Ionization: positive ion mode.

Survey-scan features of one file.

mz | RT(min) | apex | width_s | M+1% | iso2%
788.617 | 6.48 | 4.0e3 | 13 | - | -
230.638 | 6.49 | 1.6e4 | 4 | 39 | -
494.218 | 6.49 | 1.5e4 | 4 | 37 | 43
479.803 | 6.49 | 1.0e4 | 3 | - | -
261.157 | 6.49 | 1.0e4 | 4 | - | -
399.225 | 6.49 | 4.4e3 | 2 | - | -
520.317 | 6.49 | 2.7e4 | 3 | - | -
506.272 | 6.49 | 1.5e4 | 4 | - | -
257.601 | 6.49 | 1.3e4 | 2 | - | -
468.254 | 6.49 | 1.0e4 | 3 | 71 | -
478.787 | 6.50 | 2.5e4 | 3 | - | -
480.741 | 6.50 | 1.8e4 | 2 | - | -
247.630 | 6.50 | 1.4e4 | 4 | 22 | -
539.241 | 6.50 | 1.1e4 | 4 | 27 | -
566.312 | 6.50 | 4.6e3 | 2 | - | -
260.149 | 6.50 | 2.4e4 | 2 | - | -
530.322 | 6.50 | 1.4e4 | 3 | 31 | -
497.761 | 6.50 | 5.1e3 | 2 | - | -
544.234 | 6.50 | 4.9e3 | 4 | - | -
198.941 | 6.51 | 1.2e4 | 2 | - | -
151.033 | 6.51 | 7.9e3 | 1 | - | -
564.296 | 6.52 | 1.2e4 | 3 | 29 | -
625.391 | 6.52 | 7.7e3 | 32 | - | -
327.289 | 6.52 | 7.0e3 | 3 | 26 | -
443.254 | 6.52 | 5.9e3 | 3 | - | -
587.301 | 6.52 | 3.8e3 | 2 | - | -
548.372 | 6.52 | 1.7e4 | 3 | 28 | -
570.352 | 6.52 | 7.5e3 | 3 | - | -
459.246 | 6.52 | 7.3e3 | 3 | - | -
498.231 | 6.52 | 6.6e3 | 4 | - | -
303.230 | 6.52 | 4.7e3 | 4 | - | -
806.570 | 6.52 | 4.1e3 | 8 | - | -
518.257 | 6.53 | 3.2e4 | 3 | 19 | -
305.662 | 6.53 | 1.6e4 | 3 | 30 | -
363.320 | 6.53 | 7.2e3 | 3 | - | -
400.302 | 6.53 | 4.9e3 | 3 | 24 | -
278.607 | 6.53 | 3.8e3 | 2 | - | -
468.309 | 6.53 | 1.6e4 | 5 | 22 | -
300.991 | 6.53 | 8.8e3 | 5 | 19 | -
536.226 | 6.53 | 4.3e3 | 3 | - | -
480.532 | 6.54 | 2.3e4 | 3 | - | -
414.357 | 6.54 | 1.3e4 | 4 | 24 | -
274.656 | 6.54 | 1.0e4 | 5 | 32 | -
273.166 | 6.55 | 5.1e3 | 3 | - | -
259.153 | 6.55 | 5.0e3 | 3 | - | -
489.280 | 6.55 | 3.0e4 | 3 | 30 | -
361.233 | 6.55 | 2.0e4 | 31 | - | -
406.274 | 6.55 | 1.9e4 | 3 | 22 | -
305.245 | 6.55 | 3.9e3 | 5 | - | -
81.520 | 6.56 | 2.0e4 | 32 | - | -
399.175 | 6.56 | 1.1e4 | 3 | - | -
301.139 | 6.56 | 5.2e3 | 5 | - | -
428.336 | 6.56 | 4.9e3 | 8 | - | -
371.100 | 6.56 | 4.7e3 | 3 | - | -
355.068 | 6.56 | 4.6e3 | 3 | - | -
97.990 | 6.56 | 2.2e4 | 31 | - | -
411.093 | 6.56 | 1.4e4 | 3 | 34 | -
239.966 | 6.56 | 5.3e3 | 5 | - | -
519.252 | 6.56 | 4.2e3 | 2 | - | -
637.264 | 6.56 | 3.9e3 | 6 | 31 | -
112.977 | 6.57 | 7.9e3 | 31 | - | -
342.336 | 6.57 | 2.2e4 | 3 | 22 | -
142.976 | 6.57 | 1.9e4 | 30 | - | -
143.995 | 6.57 | 1.1e4 | 30 | - | -
184.002 | 6.57 | 7.8e3 | 20 | - | -
239.962 | 6.57 | 4.9e3 | 3 | - | -
574.316 | 6.57 | 4.4e3 | 3 | - | -
272.933 | 6.57 | 4.1e3 | 29 | - | -
125.086 | 6.58 | 5.1e3 | 8 | - | -
255.942 | 6.58 | 6.1e3 | 5 | - | -
709.488 | 6.58 | 4.0e3 | 5 | - | -
412.781 | 6.59 | 3.8e3 | 3 | 33 | -
326.377 | 6.59 | 1.7e4 | 3 | 23 | -
512.308 | 6.60 | 9.1e3 | 4 | 58 | -
629.315 | 6.61 | 4.2e3 | 3 | - | -
252.640 | 6.61 | 7.6e3 | 3 | - | -
824.537 | 6.61 | 4.2e3 | 4 | 47 | -
489.360 | 6.62 | 6.6e3 | 36 | - | -
482.234 | 6.62 | 2.0e4 | 4 | - | -
270.609 | 6.62 | 1.4e4 | 4 | - | -
441.207 | 6.62 | 1.2e4 | 4 | 20 | -
501.231 | 6.62 | 5.3e3 | 3 | - | -
518.321 | 6.62 | 4.5e3 | 3 | - | -
236.999 | 6.62 | 4.1e3 | 21 | - | -
464.814 | 6.63 | 3.2e4 | 3 | 37 | -
292.300 | 6.63 | 2.6e4 | 4 | 22 | -
243.644 | 6.63 | 2.1e4 | 4 | 20 | -
443.247 | 6.63 | 1.9e4 | 4 | - | -
725.555 | 6.63 | 1.6e4 | 4 | 39 | 15
520.234 | 6.63 | 1.1e4 | 4 | 49 | 45
440.409 | 6.63 | 1.1e4 | 3 | 33 | -
565.255 | 6.63 | 1.0e4 | 5 | 35 | -
965.565 | 6.63 | 8.5e3 | 3 | 46 | -
446.300 | 6.63 | 8.4e3 | 4 | 23 | -
502.764 | 6.63 | 6.3e3 | 3 | - | -
505.318 | 6.63 | 5.9e3 | 3 | 53 | -
390.277 | 6.63 | 5.5e3 | 4 | - | -
781.544 | 6.63 | 3.8e3 | 5 | - | -
273.667 | 6.63 | 2.5e4 | 4 | 28 | -
310.309 | 6.63 | 9.5e3 | 4 | 23 | -
244.149 | 6.63 | 8.4e3 | 3 | - | -
806.572 | 6.63 | 4.8e3 | 3 | 47 | -
867.541 | 6.63 | 4.6e3 | 5 | - | -
528.339 | 6.64 | 2.3e4 | 3 | - | -
525.313 | 6.64 | 1.3e4 | 2 | 50 | -
586.324 | 6.64 | 8.1e3 | 3 | - | -
485.276 | 6.64 | 7.3e3 | 3 | - | -
511.276 | 6.64 | 7.0e3 | 1 | - | -
655.329 | 6.64 | 5.1e3 | 3 | 37 | -
528.344 | 6.64 | 2.3e4 | 3 | - | -
548.609 | 6.64 | 1.4e4 | 2 | - | -
632.323 | 6.64 | 7.9e3 | 3 | 35 | -
285.674 | 6.64 | 6.2e3 | 3 | 43 | -
504.260 | 6.64 | 5.4e3 | 2 | - | -
485.785 | 6.64 | 4.4e3 | 3 | - | -
468.531 | 6.65 | 9.7e3 | 2 | - | -
810.585 | 6.65 | 4.8e3 | 4 | - | -
450.295 | 6.65 | 2.3e4 | 3 | 18 | -
490.290 | 6.65 | 2.1e4 | 3 | 22 | -
253.633 | 6.65 | 2.1e4 | 3 | 25 | -
272.659 | 6.65 | 1.8e4 | 5 | 30 | -
463.213 | 6.66 | 9.6e3 | 3 | - | -
309.280 | 6.66 | 8.1e3 | 3 | - | -
375.249 | 6.66 | 3.9e3 | 3 | - | -
309.276 | 6.66 | 8.5e3 | 3 | - | -
343.284 | 6.66 | 3.9e3 | 5 | - | -
736.483 | 6.67 | 8.0e3 | 4 | 39 | -
316.632 | 6.67 | 6.2e3 | 3 | - | -
473.266 | 6.67 | 4.8e3 | 3 | - | -
492.343 | 6.67 | 4.8e3 | 3 | - | -
510.585 | 6.68 | 2.5e4 | 2 | - | -
594.308 | 6.68 | 1.4e4 | 3 | 28 | -
766.536 | 6.68 | 5.4e3 | 4 | 38 | 25
611.296 | 6.68 | 4.4e3 | 3 | - | -
167.011 | 6.68 | 8.5e3 | 30 | - | -
255.945 | 6.68 | 6.0e3 | 7 | - | -
478.327 | 6.68 | 5.1e3 | 8 | - | -
766.528 | 6.68 | 4.9e3 | 3 | 41 | 27
215.092 | 6.68 | 4.9e3 | 13 | - | -
598.385 | 6.68 | 4.1e3 | 3 | 30 | -
239.966 | 6.69 | 5.2e3 | 7 | - | -
692.456 | 6.69 | 8.4e3 | 3 | 36 | -
400.267 | 6.69 | 4.6e3 | 3 | - | -
722.504 | 6.70 | 8.7e3 | 4 | 40 | -
151.096 | 6.70 | 1.4e4 | 3 | 8 | -
389.220 | 6.70 | 7.6e3 | 3 | - | -
345.196 | 6.70 | 5.8e3 | 3 | - | -
350.325 | 6.71 | 3.4e4 | 3 | 20 | -
343.223 | 6.71 | 1.0e4 | 3 | - | -
394.350 | 6.71 | 7.9e3 | 3 | - | -
150.099 | 6.71 | 5.1e3 | 4 | - | -
172.111 | 6.71 | 4.4e3 | 3 | - | -
467.328 | 6.72 | 6.0e3 | 5 | - | -
252.640 | 6.72 | 4.4e3 | 4 | - | -
228.233 | 6.72 | 1.7e4 | 2 | - | -
464.703 | 6.72 | 1.6e4 | 3 | - | -
478.388 | 6.72 | 9.3e3 | 2 | 30 | -
483.287 | 6.72 | 8.4e3 | 3 | 65 | -
788.609 | 6.72 | 4.2e3 | 6 | - | -
446.307 | 6.72 | 3.9e3 | 3 | - | -
810.596 | 6.72 | 3.8e3 | 3 | - | -
678.476 | 6.73 | 1.2e4 | 4 | 32 | 9
273.663 | 6.73 | 6.6e3 | 4 | - | -
447.216 | 6.73 | 6.4e3 | 4 | - | -
245.635 | 6.73 | 1.4e4 | 4 | 28 | -
474.293 | 6.73 | 1.3e4 | 4 | 36 | -
648.430 | 6.73 | 7.1e3 | 4 | 34 | -
273.667 | 6.73 | 6.2e3 | 4 | - | -
229.139 | 6.73 | 4.5e3 | 16 | - | -
452.530 | 6.73 | 3.9e3 | 3 | - | -
426.357 | 6.74 | 2.4e4 | 4 | 25 | -
490.260 | 6.74 | 6.8e3 | 3 | 25 | -
474.298 | 6.74 | 1.2e4 | 3 | 39 | -
634.450 | 6.75 | 1.4e4 | 4 | 30 | -
507.362 | 6.75 | 6.3e3 | 4 | - | -
413.276 | 6.76 | 4.2e3 | 7 | - | -
427.307 | 6.76 | 4.5e3 | 3 | - | -
337.103 | 6.76 | 4.0e3 | 29 | - | -
590.425 | 6.77 | 1.6e4 | 4 | 32 | -
604.406 | 6.77 | 6.0e3 | 4 | 35 | -
239.962 | 6.78 | 5.1e3 | 5 | - | -
301.074 | 6.78 | 4.4e3 | 25 | - | -
546.399 | 6.78 | 1.4e4 | 4 | 27 | -
110.008 | 6.79 | 1.2e4 | 30 | 16 | -
239.966 | 6.79 | 4.9e3 | 9 | - | -
229.142 | 6.79 | 4.7e3 | 3 | - | -
427.301 | 6.79 | 4.4e3 | 4 | - | -
677.338 | 6.79 | 9.4e3 | 3 | 39 | -
485.232 | 6.79 | 7.5e3 | 3 | - | -
287.662 | 6.79 | 6.3e3 | 4 | - | -
551.354 | 6.79 | 4.7e3 | 4 | 33 | -
528.279 | 6.79 | 4.6e3 | 3 | - | -
134.116 | 6.79 | 4.6e3 | 30 | - | -
598.384 | 6.79 | 4.0e3 | 3 | 27 | -
536.371 | 6.80 | 3.1e4 | 4 | - | -
158.026 | 6.80 | 2.4e4 | 33 | - | -
512.307 | 6.80 | 1.1e4 | 3 | 26 | -
708.493 | 6.80 | 8.3e3 | 7 | - | -
534.392 | 6.80 | 7.9e3 | 3 | 26 | -
372.282 | 6.80 | 6.1e3 | 3 | - | -
